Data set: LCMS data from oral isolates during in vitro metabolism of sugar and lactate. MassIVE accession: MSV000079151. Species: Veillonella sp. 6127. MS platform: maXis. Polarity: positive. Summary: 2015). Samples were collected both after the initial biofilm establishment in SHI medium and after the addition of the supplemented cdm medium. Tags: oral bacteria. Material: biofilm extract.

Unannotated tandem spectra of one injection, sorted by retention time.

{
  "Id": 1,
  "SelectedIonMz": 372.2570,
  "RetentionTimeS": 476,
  "mz": [172.0900, 173.1385, 194.9690, 216.9241, 255.9825, 267.9608, 280.9840, 283.1331, 298.9911, 329.9960, 331.9453, 337.1652, 338.9973, 339.6731, 339.9983, 354.3794, 360.0289, 361.0227],
  "I": [45, 52, 52, 46, 48, 54, 56, 54, 64, 100, 70, 48, 53, 48, 92, 67, 45, 52]
}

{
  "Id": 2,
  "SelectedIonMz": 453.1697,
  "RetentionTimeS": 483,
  "mz": [128.9885, 150.9756, 173.1332, 174.9158, 255.0185, 323.2239, 341.2352, 365.3961, 369.1983, 385.7580, 387.4132, 388.4402, 389.2918, 393.9825, 399.1226, 446.9922, 451.2900, 453.1654],
  "I": [12, 11, 11, 15, 12, 13, 11, 12, 14, 14, 11, 14, 11, 16, 11, 11, 12, 100]
}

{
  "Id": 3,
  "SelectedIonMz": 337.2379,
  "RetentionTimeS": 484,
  "mz": [93.0714, 113.9616, 121.1002, 135.0039, 143.0804, 230.1698, 265.1400, 272.2064, 272.9194, 273.2318, 275.2048, 283.0627, 293.8855, 293.9370, 297.1836, 302.9546, 316.0908, 319.2273],
  "I": [75, 59, 60, 72, 63, 58, 62, 70, 71, 73, 74, 86, 58, 61, 58, 69, 61, 100]
}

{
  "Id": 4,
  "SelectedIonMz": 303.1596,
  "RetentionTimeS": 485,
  "mz": [121.0673, 125.0945, 136.0790, 171.1227, 175.9386, 190.0950, 212.9472, 214.9237, 215.1047, 217.1527, 247.0975, 259.1732, 284.9274, 287.2197, 287.2433, 289.9107, 301.1412, 301.2159],
  "I": [53, 65, 58, 94, 82, 56, 55, 54, 57, 54, 55, 56, 54, 62, 62, 55, 100, 67]
}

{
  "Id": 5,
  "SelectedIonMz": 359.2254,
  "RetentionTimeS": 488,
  "mz": [121.0301, 147.0281, 158.9297, 183.9228, 195.1107, 209.0763, 222.9627, 229.9495, 277.9895, 303.1449, 307.9039, 319.1766, 331.9525, 341.2172, 350.0170, 357.0994, 357.2019, 359.2226],
  "I": [5, 6, 5, 5, 6, 4, 5, 5, 5, 5, 5, 5, 5, 7, 5, 5, 27, 100]
}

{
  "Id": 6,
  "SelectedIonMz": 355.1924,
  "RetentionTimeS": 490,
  "mz": [112.9209, 136.0790, 196.0598, 198.9967, 213.1419, 229.1987, 235.0994, 247.1258, 253.9043, 263.0904, 297.2798, 299.1735, 307.0629, 319.2191, 325.0559, 339.0205, 353.1787, 353.2351],
  "I": [71, 64, 87, 70, 83, 86, 68, 86, 91, 63, 75, 61, 84, 70, 63, 100, 66, 67]
}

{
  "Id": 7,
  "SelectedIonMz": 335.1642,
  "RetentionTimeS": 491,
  "mz": [135.0131, 145.0992, 147.1174, 149.0573, 183.1166, 184.9384, 207.0038, 214.9296, 224.9820, 230.1547, 230.9555, 248.9373, 259.1957, 262.2324, 294.8929, 299.2006, 319.2250, 335.1616],
  "I": [9, 10, 9, 9, 8, 9, 9, 9, 8, 9, 9, 9, 9, 9, 10, 13, 14, 100]
}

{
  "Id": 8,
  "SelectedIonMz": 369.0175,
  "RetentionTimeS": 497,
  "mz": [119.0829, 173.0259, 233.0047, 267.9840, 269.0994, 271.9235, 287.9691, 291.8931, 311.9485, 312.8405, 328.9931, 331.1879, 331.9054, 339.0021, 347.1930, 349.1091, 358.0227, 367.2012],
  "I": [65, 55, 70, 65, 63, 58, 70, 65, 58, 72, 57, 62, 69, 59, 58, 60, 100, 79]
}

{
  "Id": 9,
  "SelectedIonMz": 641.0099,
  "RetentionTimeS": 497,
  "mz": [272.0161, 347.0299, 436.7473, 437.8918, 481.1035, 489.9749, 500.4265, 555.1732, 555.8533, 562.0216, 572.2112, 578.7614, 583.2466, 594.3680, 622.0287, 622.1570, 634.0776, 637.9874],
  "I": [69, 87, 71, 80, 71, 71, 100, 76, 69, 88, 65, 61, 59, 96, 61, 57, 80, 60]
}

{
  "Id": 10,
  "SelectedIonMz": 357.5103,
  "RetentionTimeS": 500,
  "mz": [150.9439, 195.0968, 213.9620, 223.1469, 230.0702, 237.9397, 247.1226, 268.9622, 280.0905, 283.1163, 297.9424, 311.1602, 316.1085, 316.1404, 328.9280, 331.1407, 340.2748, 355.7030],
  "I": [100, 61, 66, 61, 66, 61, 58, 58, 62, 64, 59, 67, 75, 71, 67, 66, 64, 59]
}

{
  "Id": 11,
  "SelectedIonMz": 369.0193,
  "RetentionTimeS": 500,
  "mz": [199.1118, 236.9338, 257.8773, 260.9513, 274.9287, 285.9530, 287.9453, 288.2629, 310.9882, 325.9498, 330.0768, 333.2591, 348.0092, 349.0012, 350.0027, 351.9744, 358.0062, 360.0023],
  "I": [54, 54, 53, 51, 52, 50, 57, 49, 56, 61, 59, 49, 56, 100, 52, 53, 50, 76]
}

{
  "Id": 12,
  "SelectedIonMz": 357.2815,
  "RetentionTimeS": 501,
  "mz": [93.0714, 133.1002, 158.9699, 185.0553, 215.1786, 219.1780, 220.9435, 222.1491, 229.1633, 243.2178, 261.1860, 313.0622, 313.9996, 317.1071, 322.2611, 350.2031, 355.1859, 357.2809],
  "I": [18, 18, 17, 21, 22, 17, 17, 18, 17, 18, 25, 17, 18, 17, 25, 18, 22, 100]
}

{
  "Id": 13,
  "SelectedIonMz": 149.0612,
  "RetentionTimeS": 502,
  "mz": [95.0848, 105.0333, 106.0058, 106.0366, 106.0599, 107.0748, 112.9885, 116.0510, 118.0671, 120.0810, 122.0965, 124.0106, 124.0261, 128.9908, 134.0947, 135.1044, 136.1063, 149.0592],
  "I": [2, 13, 2, 4, 2, 6, 3, 2, 3, 12, 2, 4, 3, 3, 25, 100, 10, 27]
}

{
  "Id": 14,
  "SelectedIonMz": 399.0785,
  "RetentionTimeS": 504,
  "mz": [105.0340, 149.0613, 160.9893, 179.0010, 188.9197, 197.0091, 215.0214, 258.0116, 269.0406, 283.0862, 311.9611, 347.9870, 368.9974, 369.0263, 376.9933, 378.0058, 379.0074, 399.0732],
  "I": [17, 29, 14, 19, 6, 18, 7, 5, 5, 5, 7, 6, 5, 6, 6, 7, 6, 100]
}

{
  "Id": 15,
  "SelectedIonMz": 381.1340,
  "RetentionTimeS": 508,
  "mz": [125.1079, 135.1150, 140.9130, 157.9079, 178.9769, 193.9700, 213.1479, 247.2386, 249.9402, 281.9457, 295.1939, 317.0648, 332.2102, 334.1828, 365.3199, 379.1304, 379.2428, 381.1308],
  "I": [6, 7, 7, 7, 7, 7, 7, 6, 6, 7, 7, 6, 7, 7, 11, 8, 6, 100]
}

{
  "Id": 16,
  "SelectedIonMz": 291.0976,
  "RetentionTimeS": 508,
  "mz": [130.0651, 157.9104, 167.0599, 173.0298, 174.0222, 181.9149, 183.1168, 184.9608, 186.0369, 187.0391, 213.0487, 214.0539, 248.1406, 251.1656, 252.0938, 271.2029, 289.2168, 291.0937],
  "I": [12, 9, 9, 8, 8, 9, 9, 8, 10, 15, 38, 8, 8, 11, 9, 13, 10, 100]
}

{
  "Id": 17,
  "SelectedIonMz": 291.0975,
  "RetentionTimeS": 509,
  "mz": [107.0831, 130.0622, 133.9700, 137.1351, 140.1156, 157.9554, 158.9198, 159.1131, 167.0547, 186.0341, 205.1612, 214.0553, 227.0526, 245.2055, 273.1859, 274.9585, 289.0238, 291.0973],
  "I": [10, 11, 11, 10, 11, 11, 12, 11, 11, 10, 19, 11, 12, 10, 11, 11, 10, 100]
}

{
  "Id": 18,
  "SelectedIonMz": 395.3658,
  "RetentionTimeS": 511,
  "mz": [138.1226, 145.1015, 184.9336, 197.1996, 198.1850, 228.0371, 248.9026, 251.1118, 255.9251, 263.9885, 311.1264, 328.9858, 333.8552, 349.0049, 353.2039, 355.2034, 374.2375, 395.3613],
  "I": [13, 15, 13, 38, 15, 13, 14, 14, 13, 14, 27, 15, 15, 14, 13, 17, 16, 100]
}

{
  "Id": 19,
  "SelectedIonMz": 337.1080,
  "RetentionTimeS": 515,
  "mz": [105.0723, 139.1138, 149.1326, 150.9952, 155.0003, 178.9901, 181.0837, 189.1660, 231.2067, 257.2258, 273.2188, 275.0343, 276.9552, 290.2193, 293.2445, 298.9463, 321.2457, 335.2164],
  "I": [59, 65, 54, 50, 59, 50, 59, 52, 56, 58, 71, 77, 50, 54, 63, 52, 76, 100]
}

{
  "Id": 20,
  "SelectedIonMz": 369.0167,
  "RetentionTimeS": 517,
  "mz": [125.0277, 247.9305, 267.9742, 311.2269, 314.0914, 320.9926, 330.9923, 337.0081, 339.9775, 343.1923, 344.9420, 347.2190, 348.0213, 348.9993, 350.9298, 351.0050, 352.4040, 360.0160],
  "I": [54, 57, 66, 76, 57, 53, 53, 67, 59, 54, 54, 66, 75, 53, 63, 62, 55, 100]
}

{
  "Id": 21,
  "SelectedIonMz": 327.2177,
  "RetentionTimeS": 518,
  "mz": [105.0703, 109.1005, 144.8835, 173.0469, 179.1073, 229.8530, 240.9825, 257.0631, 282.1528, 283.2068, 285.1493, 285.2800, 302.1655, 305.1618, 323.2357, 325.1707, 325.2102, 327.2142],
  "I": [6, 7, 6, 5, 9, 6, 6, 6, 7, 6, 6, 19, 7, 6, 6, 7, 12, 100]
}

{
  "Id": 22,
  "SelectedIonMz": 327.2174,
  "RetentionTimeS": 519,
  "mz": [126.1295, 161.1277, 166.8721, 181.1560, 183.0117, 184.9526, 193.1009, 208.9814, 217.0179, 244.9189, 267.2695, 283.1164, 285.1829, 285.2708, 285.3140, 290.2193, 307.1537, 318.2317],
  "I": [58, 51, 64, 49, 60, 67, 57, 59, 62, 54, 100, 60, 52, 86, 52, 64, 59, 54]
}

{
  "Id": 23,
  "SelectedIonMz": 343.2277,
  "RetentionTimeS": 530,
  "mz": [161.0923, 206.9266, 214.1455, 265.2544, 276.1147, 286.3099, 298.9154, 299.1735, 307.2582, 323.1713, 325.2532, 326.2123, 340.1867, 341.1234, 341.2038, 341.2704, 341.2962, 343.2228],
  "I": [7, 7, 8, 9, 6, 7, 7, 9, 8, 6, 9, 7, 7, 6, 32, 9, 7, 100]
}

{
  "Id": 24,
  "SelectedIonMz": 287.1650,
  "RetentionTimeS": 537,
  "mz": [102.0949, 104.1096, 150.0455, 157.0986, 159.1105, 171.0811, 184.0740, 193.8784, 212.1523, 227.9831, 228.1033, 230.0250, 256.1290, 267.2086, 276.1445, 285.2690, 285.2972, 287.1609],
  "I": [16, 19, 20, 15, 14, 14, 43, 16, 17, 16, 15, 17, 18, 29, 18, 20, 18, 100]
}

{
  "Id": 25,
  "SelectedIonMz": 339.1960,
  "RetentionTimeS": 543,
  "mz": [135.1173, 136.9277, 158.9323, 226.8786, 247.1164, 252.8652, 255.1267, 257.2485, 285.8790, 286.1247, 297.2146, 300.2036, 300.8695, 329.2239, 331.9417, 337.1469, 337.2383, 339.1945],
  "I": [11, 11, 12, 11, 11, 13, 11, 10, 11, 12, 11, 11, 13, 13, 12, 11, 11, 100]
}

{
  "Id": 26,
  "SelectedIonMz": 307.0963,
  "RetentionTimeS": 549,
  "mz": [112.9906, 118.9200, 149.1229, 158.0354, 162.9457, 163.0726, 180.9632, 184.0720, 210.9683, 216.9446, 248.8746, 267.1929, 268.1477, 277.1569, 289.2146, 302.1031, 305.2104, 307.0938],
  "I": [34, 30, 33, 38, 48, 32, 30, 77, 79, 33, 31, 31, 65, 100, 38, 35, 31, 93]
}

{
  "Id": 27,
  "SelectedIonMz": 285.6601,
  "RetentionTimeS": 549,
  "mz": [105.0682, 112.9871, 118.9200, 125.0002, 136.9300, 158.0399, 162.9471, 170.0051, 184.0722, 198.9707, 209.1310, 221.2306, 251.0677, 268.0596, 268.1487, 268.2806, 277.1552, 282.7883],
  "I": [25, 43, 32, 44, 43, 28, 41, 27, 70, 72, 25, 26, 31, 26, 26, 29, 100, 32]
}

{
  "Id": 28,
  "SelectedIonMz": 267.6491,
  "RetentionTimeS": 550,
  "mz": [104.1063, 112.9898, 126.0043, 154.9408, 158.0373, 158.1104, 162.9447, 166.0607, 167.0392, 180.9552, 184.0756, 192.9539, 198.9639, 218.8717, 239.9824, 240.0952, 244.0319, 263.1516],
  "I": [41, 35, 21, 23, 36, 20, 25, 23, 22, 44, 100, 21, 20, 22, 22, 24, 21, 20]
}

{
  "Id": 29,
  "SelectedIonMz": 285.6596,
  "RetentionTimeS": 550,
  "mz": [105.0321, 112.9911, 125.0005, 133.0248, 154.9428, 162.9465, 167.0392, 180.9551, 184.0742, 188.9717, 215.1806, 229.1384, 246.9912, 268.3039, 269.1905, 276.7433, 276.7717, 277.1547],
  "I": [45, 39, 41, 37, 39, 45, 39, 52, 78, 38, 41, 39, 38, 86, 46, 48, 39, 100]
}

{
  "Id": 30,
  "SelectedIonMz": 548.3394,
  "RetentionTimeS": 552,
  "mz": [109.0670, 124.9998, 184.0726, 185.0808, 188.9443, 238.0624, 258.1234, 261.1377, 309.1588, 332.9539, 338.6760, 341.2004, 418.4108, 490.6886, 491.0413, 524.2134, 546.3534, 548.3314],
  "I": [15, 17, 100, 18, 18, 23, 17, 20, 20, 15, 25, 19, 16, 17, 18, 17, 55, 57]
}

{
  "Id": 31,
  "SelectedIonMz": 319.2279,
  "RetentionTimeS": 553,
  "mz": [101.9481, 117.0738, 135.1167, 147.0305, 152.0781, 161.1333, 188.1518, 191.1199, 220.9672, 253.9169, 257.9987, 269.1091, 271.1961, 275.2356, 296.1587, 300.1990, 303.2335, 319.2254],
  "I": [11, 9, 10, 9, 8, 8, 10, 10, 8, 10, 8, 8, 9, 13, 9, 8, 9, 100]
}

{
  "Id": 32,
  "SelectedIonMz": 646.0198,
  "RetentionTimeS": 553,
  "mz": [324.1343, 325.2087, 325.2783, 326.2230, 328.2318, 329.2039, 331.2180, 338.2685, 339.2659, 343.2220, 447.5057, 461.1219, 474.2701, 500.5911, 533.0905, 540.5049, 644.0102, 646.0145],
  "I": [4, 5, 4, 7, 4, 7, 10, 4, 4, 6, 4, 6, 4, 4, 4, 4, 100, 5]
}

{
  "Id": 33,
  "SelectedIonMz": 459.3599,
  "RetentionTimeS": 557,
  "mz": [136.9240, 161.1377, 184.0361, 221.1506, 228.9787, 302.7398, 327.2086, 339.2902, 368.0291, 376.1444, 401.2408, 413.5036, 419.2554, 423.9819, 436.2069, 454.2503, 455.1403, 459.3530],
  "I": [6, 6, 6, 8, 6, 7, 6, 9, 6, 6, 24, 6, 28, 6, 7, 6, 8, 100]
}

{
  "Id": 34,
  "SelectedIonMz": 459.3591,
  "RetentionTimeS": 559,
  "mz": [95.0498, 154.0181, 224.1320, 236.8572, 242.0060, 283.0359, 304.9496, 335.1982, 389.2172, 406.1682, 417.0319, 417.1660, 419.2532, 437.2256, 456.2666, 456.7654, 457.3281, 459.3528],
  "I": [13, 14, 12, 13, 13, 14, 15, 13, 13, 13, 18, 13, 37, 13, 14, 28, 14, 100]
}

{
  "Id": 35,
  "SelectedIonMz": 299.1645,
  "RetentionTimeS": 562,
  "mz": [109.1045, 133.1019, 145.0943, 157.9128, 173.0940, 183.1301, 185.1312, 203.0372, 203.8633, 211.1045, 230.1306, 230.9616, 234.9285, 239.1815, 257.2472, 258.2766, 279.1670, 299.1613],
  "I": [5, 5, 5, 6, 6, 6, 7, 7, 6, 6, 6, 5, 8, 7, 12, 10, 6, 100]
}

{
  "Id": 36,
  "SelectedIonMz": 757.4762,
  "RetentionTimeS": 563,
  "mz": [173.0809, 250.1793, 287.1490, 337.8708, 361.7794, 413.2772, 459.9646, 463.9855, 523.2617, 529.3706, 590.1351, 603.1922, 657.0486, 667.4965, 688.7598, 736.0449, 753.7245, 757.4713],
  "I": [6, 4, 5, 5, 4, 4, 5, 4, 4, 4, 4, 4, 4, 4, 4, 4, 4, 100]
}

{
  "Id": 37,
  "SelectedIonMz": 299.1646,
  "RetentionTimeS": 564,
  "mz": [109.1026, 135.1149, 136.9318, 150.1357, 154.9433, 155.0821, 158.9323, 165.1643, 167.0418, 173.1516, 197.1313, 206.1029, 214.1281, 261.1218, 282.2731, 287.1052, 290.1617, 299.1624],
  "I": [7, 7, 7, 8, 9, 7, 7, 7, 7, 7, 11, 7, 9, 8, 7, 7, 8, 100]
}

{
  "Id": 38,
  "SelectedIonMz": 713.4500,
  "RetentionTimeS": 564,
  "mz": [236.9155, 299.0221, 323.1140, 325.2712, 365.1327, 441.3093, 472.8109, 577.3738, 612.4261, 620.3217, 633.8622, 643.0242, 644.0289, 654.0016, 661.0286, 678.2913, 696.3750, 713.4433],
  "I": [6, 4, 5, 4, 5, 6, 5, 4, 5, 5, 6, 4, 9, 5, 5, 5, 5, 100]
}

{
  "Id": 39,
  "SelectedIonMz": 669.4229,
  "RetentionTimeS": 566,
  "mz": [284.9208, 288.0938, 305.1965, 325.2049, 331.2241, 345.2330, 349.1165, 351.1386, 365.1296, 389.2134, 406.1992, 437.9709, 561.4697, 566.4843, 621.3184, 646.1366, 667.2343, 669.4145],
  "I": [5, 6, 5, 6, 5, 5, 5, 5, 11, 5, 5, 5, 5, 5, 5, 5, 5, 100]
}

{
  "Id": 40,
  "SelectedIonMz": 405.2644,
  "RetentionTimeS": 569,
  "mz": [107.0852, 118.9613, 171.0629, 174.8738, 192.1365, 222.1433, 237.9029, 311.9049, 314.2784, 316.9796, 329.4084, 346.9224, 359.2438, 366.3703, 376.0713, 388.2913, 388.9701, 405.2607],
  "I": [6, 7, 8, 6, 8, 7, 6, 7, 6, 6, 7, 6, 12, 9, 7, 6, 6, 100]
}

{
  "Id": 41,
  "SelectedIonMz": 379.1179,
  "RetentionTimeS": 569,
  "mz": [105.0357, 116.9770, 133.1075, 163.0742, 228.9366, 313.1938, 318.9594, 319.1802, 320.1445, 326.0972, 336.1889, 337.1865, 353.2011, 354.2071, 356.0034, 359.2250, 370.0096, 379.1161],
  "I": [29, 13, 12, 100, 14, 13, 13, 13, 15, 14, 13, 13, 14, 13, 14, 13, 13, 78]
}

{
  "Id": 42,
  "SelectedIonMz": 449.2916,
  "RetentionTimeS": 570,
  "mz": [173.1281, 199.0641, 215.0888, 246.1257, 295.9329, 303.9983, 328.8921, 330.9562, 337.1568, 339.9152, 341.2242, 359.2418, 374.6986, 402.9808, 421.2532, 438.7294, 447.2951, 449.2865],
  "I": [10, 7, 8, 9, 9, 7, 10, 7, 7, 8, 8, 9, 7, 8, 10, 8, 9, 100]
}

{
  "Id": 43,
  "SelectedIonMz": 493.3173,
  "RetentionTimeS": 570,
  "mz": [123.1169, 148.0071, 155.0686, 173.0835, 184.0848, 210.9655, 218.0188, 234.0418, 245.0684, 247.1415, 257.9445, 279.9508, 296.0767, 412.0563, 414.9417, 435.2431, 490.3336, 493.3127],
  "I": [7, 6, 7, 9, 8, 6, 7, 6, 7, 6, 7, 6, 6, 7, 8, 7, 11, 100]
}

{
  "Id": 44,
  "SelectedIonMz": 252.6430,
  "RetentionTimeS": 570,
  "mz": [106.9184, 109.1005, 118.9192, 128.0635, 136.9314, 154.9395, 156.9639, 172.9541, 174.9501, 188.0893, 190.9632, 192.9579, 196.9945, 202.9636, 208.9728, 210.9655, 212.9793, 238.1486],
  "I": [10, 16, 61, 12, 100, 50, 12, 11, 10, 13, 17, 10, 11, 11, 13, 10, 10, 10]
}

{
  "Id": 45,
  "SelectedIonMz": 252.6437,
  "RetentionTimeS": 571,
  "mz": [118.9210, 119.0850, 120.9120, 122.9160, 136.9302, 153.0146, 154.9415, 158.9348, 172.9498, 173.9670, 174.9467, 180.9525, 197.0140, 198.9686, 209.1426, 215.9930, 218.1070, 233.1870],
  "I": [29, 7, 7, 8, 100, 7, 34, 8, 23, 7, 7, 7, 7, 7, 7, 7, 10, 8]
}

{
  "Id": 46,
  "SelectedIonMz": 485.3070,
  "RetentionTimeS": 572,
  "mz": [120.9658, 136.9359, 145.9979, 154.9407, 172.9526, 338.0503, 365.3015, 396.1701, 427.2584, 443.2205, 445.2679, 446.2684, 461.2325, 462.2334, 463.7741, 479.2424, 480.2436, 485.3000],
  "I": [8, 6, 11, 9, 6, 6, 31, 7, 27, 25, 100, 6, 51, 18, 10, 11, 6, 27]
}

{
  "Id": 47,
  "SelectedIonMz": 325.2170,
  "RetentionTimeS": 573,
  "mz": [145.0176, 161.9598, 163.1448, 191.1089, 192.9373, 250.8596, 252.1315, 259.2406, 267.2092, 267.9612, 270.9667, 281.2275, 285.2762, 301.1111, 321.1744, 323.1462, 323.1934, 325.2142],
  "I": [5, 5, 5, 5, 6, 5, 6, 5, 5, 5, 5, 8, 7, 5, 5, 6, 23, 100]
}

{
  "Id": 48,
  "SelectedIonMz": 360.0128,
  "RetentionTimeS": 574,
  "mz": [105.0344, 106.0395, 144.9314, 160.9902, 163.0746, 164.0822, 173.0887, 179.0008, 181.0810, 197.0104, 201.0240, 215.0304, 237.0411, 255.1426, 276.0750, 301.1082, 348.6705, 358.2035],
  "I": [54, 14, 7, 24, 100, 12, 7, 11, 7, 15, 7, 9, 9, 7, 7, 32, 7, 7]
}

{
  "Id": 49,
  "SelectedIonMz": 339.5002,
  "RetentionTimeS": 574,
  "mz": [105.0333, 106.0354, 111.1115, 161.9573, 162.9212, 163.0744, 167.0444, 186.9690, 193.1171, 215.0143, 215.0609, 221.1004, 243.0689, 258.9427, 299.1597, 319.3153, 321.2029, 328.1851],
  "I": [44, 11, 9, 11, 9, 100, 12, 10, 9, 9, 10, 9, 9, 11, 12, 9, 11, 10]
}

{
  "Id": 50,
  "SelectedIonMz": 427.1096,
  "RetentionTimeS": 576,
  "mz": [105.0313, 118.9243, 136.9300, 160.9887, 163.0741, 178.9989, 197.0098, 264.8719, 287.1286, 290.1581, 357.1495, 365.1379, 385.1173, 385.1759, 389.0288, 399.1069, 404.1841, 427.1068],
  "I": [30, 12, 18, 14, 14, 21, 13, 9, 8, 9, 9, 9, 10, 13, 8, 12, 10, 100]
}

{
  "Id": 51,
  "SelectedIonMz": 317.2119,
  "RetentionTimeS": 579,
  "mz": [136.9301, 149.0611, 159.1156, 162.9441, 163.0711, 174.8975, 179.0008, 184.0719, 212.0770, 226.1328, 273.7685, 283.7731, 284.1587, 295.2041, 296.0561, 315.2008, 315.2282, 317.2085],
  "I": [5, 6, 5, 6, 5, 5, 6, 5, 6, 5, 5, 6, 10, 5, 5, 6, 7, 100]
}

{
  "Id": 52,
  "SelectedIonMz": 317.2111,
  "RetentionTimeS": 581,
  "mz": [112.9971, 121.0631, 142.0137, 145.1016, 161.0962, 185.0934, 187.0862, 193.9118, 215.0611, 258.1844, 260.1067, 271.1635, 274.0420, 275.0906, 282.1630, 291.2443, 296.0494, 317.2081],
  "I": [10, 10, 10, 9, 12, 9, 13, 9, 9, 9, 13, 12, 10, 10, 11, 11, 10, 100]
}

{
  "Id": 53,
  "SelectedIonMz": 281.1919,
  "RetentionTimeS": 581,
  "mz": [91.0588, 111.1179, 121.1020, 139.1209, 140.9816, 161.1303, 189.1552, 197.0999, 209.0966, 211.1159, 219.2107, 225.1285, 237.1301, 238.1344, 245.1620, 245.2267, 253.1565, 263.2371],
  "I": [40, 51, 40, 41, 40, 45, 40, 37, 36, 41, 40, 42, 41, 54, 36, 100, 53, 73]
}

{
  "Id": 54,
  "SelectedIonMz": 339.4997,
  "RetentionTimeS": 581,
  "mz": [105.0321, 106.0354, 142.1632, 163.0748, 197.9398, 201.0487, 202.0150, 203.9373, 209.0621, 224.9792, 233.1750, 241.1118, 248.0748, 251.2035, 273.9662, 319.0453, 319.1733, 335.1002],
  "I": [84, 24, 13, 100, 15, 14, 12, 14, 12, 13, 12, 13, 15, 15, 15, 16, 18, 15]
}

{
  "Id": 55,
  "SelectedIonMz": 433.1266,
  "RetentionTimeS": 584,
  "mz": [105.0335, 163.0710, 214.8625, 215.8818, 278.0791, 342.1462, 348.2766, 349.2280, 365.1351, 366.1411, 366.2255, 369.1371, 382.9605, 383.2137, 384.8595, 402.1820, 410.9983, 426.2058],
  "I": [13, 11, 11, 13, 11, 11, 11, 12, 100, 39, 13, 13, 13, 10, 12, 12, 11, 11]
}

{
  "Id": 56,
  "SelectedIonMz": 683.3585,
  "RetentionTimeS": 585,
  "mz": [180.0941, 230.1518, 243.1078, 287.1456, 304.8246, 337.1076, 341.2082, 341.7927, 342.2125, 343.2171, 365.1342, 366.1391, 367.1393, 435.8661, 497.9986, 637.3392, 641.7985, 643.2159],
  "I": [3, 2, 3, 2, 2, 3, 100, 2, 29, 6, 98, 18, 4, 2, 3, 2, 3, 2]
}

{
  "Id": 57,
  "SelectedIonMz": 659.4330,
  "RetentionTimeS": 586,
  "mz": [161.0949, 232.9592, 320.2550, 337.1982, 337.2676, 341.2071, 342.2109, 343.1334, 343.2062, 355.2155, 365.1391, 366.1348, 367.1475, 433.1697, 461.6737, 473.2265, 594.9361, 640.9973],
  "I": [4, 4, 7, 4, 4, 100, 23, 4, 4, 4, 18, 5, 4, 4, 4, 4, 4, 6]
}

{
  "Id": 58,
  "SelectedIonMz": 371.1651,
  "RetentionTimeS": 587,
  "mz": [93.0657, 135.0017, 143.1187, 173.9487, 181.1614, 184.1740, 189.9635, 195.1747, 301.2080, 310.2728, 320.9677, 327.9616, 339.0060, 349.0060, 349.0870, 352.3300, 369.2276, 371.1612],
  "I": [15, 18, 16, 15, 16, 17, 14, 15, 17, 16, 19, 15, 36, 41, 18, 16, 21, 100]
}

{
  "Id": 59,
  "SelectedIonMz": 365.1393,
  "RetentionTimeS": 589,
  "mz": [105.0356, 105.0681, 113.0584, 126.1005, 184.0768, 202.1422, 220.9553, 232.8802, 243.1078, 245.9416, 267.9483, 282.2231, 302.9271, 325.2098, 326.2165, 327.2289, 340.2419, 365.1364],
  "I": [3, 2, 3, 2, 3, 2, 3, 3, 3, 3, 2, 2, 2, 3, 3, 15, 5, 100]
}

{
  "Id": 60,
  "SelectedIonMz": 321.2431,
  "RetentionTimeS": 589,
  "mz": [96.0420, 145.1064, 151.1138, 163.0331, 191.0047, 215.1749, 217.1293, 217.1881, 232.1792, 233.1452, 245.1869, 249.1791, 254.9005, 259.1222, 286.2258, 303.2297, 305.2506, 306.2476],
  "I": [47, 46, 42, 46, 59, 52, 45, 46, 46, 100, 47, 49, 50, 55, 59, 95, 47, 45]
}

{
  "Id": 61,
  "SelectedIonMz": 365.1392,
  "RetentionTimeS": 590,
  "mz": [97.9905, 98.1068, 133.1007, 197.0057, 205.1983, 209.0592, 219.0751, 223.9386, 230.9860, 301.1425, 310.0556, 321.2245, 323.1935, 325.2102, 327.2298, 333.2593, 335.1549, 365.1339],
  "I": [4, 4, 4, 5, 4, 4, 4, 4, 3, 3, 4, 4, 6, 9, 11, 4, 5, 100]
}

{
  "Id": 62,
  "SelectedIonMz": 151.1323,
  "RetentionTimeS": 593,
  "mz": [93.0696, 95.0247, 105.0683, 106.0649, 110.0064, 117.0657, 119.0721, 120.0809, 121.0846, 122.0960, 133.8687, 134.0966, 135.1044, 136.1066, 148.1116, 148.9748, 149.1158, 151.1313],
  "I": [2, 1, 1, 5, 2, 2, 2, 12, 2, 2, 1, 46, 100, 19, 2, 2, 2, 13]
}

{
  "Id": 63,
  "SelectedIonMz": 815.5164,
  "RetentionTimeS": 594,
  "mz": [134.9971, 146.0958, 195.1192, 215.1224, 395.1491, 435.2309, 453.7714, 606.7905, 609.9124, 611.8062, 647.7113, 681.8624, 685.1246, 692.9240, 706.3102, 765.3141, 771.7914, 815.5057],
  "I": [12, 11, 14, 10, 9, 11, 10, 10, 13, 10, 13, 12, 11, 9, 11, 10, 10, 100]
}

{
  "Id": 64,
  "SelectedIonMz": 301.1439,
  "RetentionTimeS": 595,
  "mz": [119.1068, 121.1003, 149.0943, 159.0453, 177.1180, 179.0781, 184.0659, 185.1340, 199.1540, 217.1851, 257.1665, 257.2238, 259.1657, 281.2643, 283.2110, 286.2965, 299.2528, 301.1398],
  "I": [5, 6, 5, 7, 5, 6, 5, 11, 5, 5, 6, 6, 5, 7, 6, 5, 5, 100]
}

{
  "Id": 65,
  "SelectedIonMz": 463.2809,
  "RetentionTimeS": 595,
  "mz": [150.8975, 168.9326, 204.9588, 233.9961, 234.0266, 240.0565, 244.9563, 315.0692, 319.1981, 335.1620, 354.2072, 355.0129, 438.1752, 440.1479, 442.9498, 460.1825, 460.3020, 460.7761],
  "I": [56, 59, 55, 62, 100, 52, 54, 53, 52, 58, 61, 77, 53, 55, 82, 91, 55, 69]
}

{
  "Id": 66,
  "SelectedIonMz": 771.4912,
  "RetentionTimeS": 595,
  "mz": [220.9377, 317.2030, 338.1527, 366.1381, 377.2533, 430.8202, 432.8177, 439.7931, 467.2321, 540.2785, 577.3165, 615.1331, 645.0193, 671.8279, 678.9602, 682.6627, 693.9562, 701.8160],
  "I": [89, 89, 67, 73, 80, 72, 70, 92, 75, 100, 72, 69, 75, 78, 73, 69, 78, 80]
}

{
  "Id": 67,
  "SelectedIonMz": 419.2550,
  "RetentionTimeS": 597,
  "mz": [127.0744, 144.0558, 155.0647, 158.9599, 162.9847, 169.1007, 173.0102, 241.1060, 334.0443, 359.2439, 359.8929, 373.9093, 375.0762, 379.1031, 383.1438, 416.7376, 417.2191, 417.2475],
  "I": [83, 81, 84, 69, 67, 70, 71, 70, 80, 100, 92, 66, 90, 69, 69, 90, 72, 84]
}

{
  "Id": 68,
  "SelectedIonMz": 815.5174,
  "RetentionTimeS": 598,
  "mz": [198.9686, 199.0965, 331.1661, 345.0603, 385.9614, 423.0809, 458.9493, 467.2148, 485.9830, 495.1115, 558.9261, 596.1597, 628.4623, 653.0654, 750.8260, 771.8682, 811.6752, 815.5114],
  "I": [4, 5, 5, 6, 4, 6, 5, 9, 4, 4, 5, 6, 4, 4, 5, 5, 5, 100]
}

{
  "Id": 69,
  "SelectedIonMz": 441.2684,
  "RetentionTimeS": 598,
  "mz": [121.1024, 140.9673, 140.9933, 156.0676, 157.0750, 177.1100, 188.0973, 288.9966, 301.8921, 332.0105, 395.0934, 397.2404, 397.8515, 403.1645, 412.0642, 419.1929, 419.5067, 441.2660],
  "I": [14, 11, 13, 12, 12, 13, 14, 12, 14, 11, 11, 13, 11, 12, 11, 12, 12, 100]
}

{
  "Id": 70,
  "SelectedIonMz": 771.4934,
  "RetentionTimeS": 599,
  "mz": [134.9992, 239.1045, 290.0293, 302.1342, 371.1588, 451.1759, 467.2133, 467.7137, 469.8639, 582.9869, 602.2344, 622.0227, 668.1597, 676.8818, 699.3977, 708.1248, 769.4316, 771.4846],
  "I": [2, 3, 3, 3, 2, 2, 3, 2, 3, 2, 3, 2, 2, 3, 4, 3, 3, 100]
}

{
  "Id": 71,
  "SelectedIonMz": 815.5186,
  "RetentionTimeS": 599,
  "mz": [215.0930, 230.9373, 243.1436, 302.0857, 315.0443, 321.0994, 359.8550, 466.8748, 523.2979, 578.2921, 622.0178, 636.2040, 670.1881, 706.8914, 756.0208, 770.2764, 793.9242, 815.5101],
  "I": [4, 4, 5, 4, 4, 4, 3, 4, 4, 3, 3, 4, 4, 5, 3, 3, 4, 100]
}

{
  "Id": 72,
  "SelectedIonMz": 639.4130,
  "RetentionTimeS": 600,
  "mz": [91.0549, 184.0820, 215.0871, 228.0792, 266.9489, 311.1952, 313.2137, 325.2172, 328.1921, 343.2290, 347.9572, 351.2429, 365.1290, 419.1683, 532.8331, 558.0276, 569.3201, 639.4064],
  "I": [6, 6, 7, 6, 7, 6, 7, 6, 6, 9, 6, 7, 11, 7, 6, 6, 8, 100]
}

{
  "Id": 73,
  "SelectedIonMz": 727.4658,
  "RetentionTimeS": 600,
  "mz": [133.0822, 205.1098, 231.1370, 271.1502, 277.1639, 287.1489, 307.1082, 338.1122, 378.6614, 413.2649, 482.2915, 546.3505, 593.8586, 643.9832, 656.3702, 657.3393, 719.4394, 727.4583],
  "I": [2, 2, 2, 2, 2, 2, 2, 2, 2, 2, 2, 2, 2, 2, 2, 2, 2, 100]
}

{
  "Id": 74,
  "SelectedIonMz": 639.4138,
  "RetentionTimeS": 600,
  "mz": [105.0682, 134.9969, 147.0764, 183.1059, 214.9296, 232.8831, 245.0788, 288.9208, 291.1693, 313.2137, 323.1885, 339.1975, 341.2046, 428.1268, 563.1260, 568.0768, 636.4702, 639.4069],
  "I": [5, 4, 4, 4, 4, 5, 5, 4, 5, 4, 5, 6, 5, 4, 4, 4, 4, 100]
}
